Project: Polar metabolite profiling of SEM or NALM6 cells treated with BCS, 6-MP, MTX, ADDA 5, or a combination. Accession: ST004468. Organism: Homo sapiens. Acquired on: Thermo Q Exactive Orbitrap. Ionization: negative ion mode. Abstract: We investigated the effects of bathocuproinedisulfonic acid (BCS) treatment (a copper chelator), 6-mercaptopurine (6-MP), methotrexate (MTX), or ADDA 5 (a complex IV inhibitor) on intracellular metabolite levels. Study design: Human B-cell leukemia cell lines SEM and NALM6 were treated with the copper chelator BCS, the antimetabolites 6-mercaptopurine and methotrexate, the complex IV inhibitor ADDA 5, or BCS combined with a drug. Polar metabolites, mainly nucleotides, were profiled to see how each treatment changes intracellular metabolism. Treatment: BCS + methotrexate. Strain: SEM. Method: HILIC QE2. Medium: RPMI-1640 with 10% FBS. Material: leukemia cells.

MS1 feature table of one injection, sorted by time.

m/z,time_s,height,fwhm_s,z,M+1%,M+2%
110.992,451,1.9e6,6,-,-,-
304.036,451,1.6e6,20,-,-,-
350.976,451,1.6e6,3,-,-,-
273.976,451,1.4e6,3,-,-,-
167.006,451,1.3e6,50,-,-,-
303.975,451,1.3e6,3,-,-,-
228.013,451,1.1e6,3,-,-,-
275.980,451,1.1e6,3,-,-,-
275.041,451,1.1e6,15,-,-,-
261.981,451,1.0e6,4,-,-,-
231.990,451,7.3e5,4,-,-,-
426.938,451,6.1e5,3,1,20,-
233.982,451,5.0e5,4,-,-,-
164.990,451,4.8e5,31,-,-,-
232.974,451,4.5e5,3,-,-,-
186.088,451,4.4e5,12,-,-,-
394.757,451,4.2e5,3,-,-,-
189.092,451,3.5e5,10,-,-,-
276.017,451,3.5e5,4,-,-,-
182.996,451,3.1e5,22,-,-,-
245.982,451,2.8e5,3,-,-,-
689.027,451,2.4e5,4,-,-,-
625.952,451,2.2e5,4,-,-,-
185.058,451,2.2e5,23,-,-,-
149.037,451,2.2e5,16,-,-,-
416.947,451,2.1e5,4,-,-,-
194.047,451,2.0e5,9,-,-,-
398.957,451,1.9e5,3,-,-,-
352.971,451,1.9e5,3,-,-,-
183.989,451,1.8e5,6,-,-,-
124.024,451,1.5e5,16,-,-,-
283.057,451,1.5e5,15,-,-,-
113.026,453,7.9e5,56,-,-,-
215.020,453,7.0e5,13,-,-,-
172.034,453,7.0e5,29,-,-,-
301.068,453,4.4e5,20,-,-,-
221.037,453,2.9e5,9,-,-,-
74.025,453,2.2e5,54,-,-,-
300.019,454,2.3e5,15,-,-,-
563.108,454,5.1e5,18,1,20,-
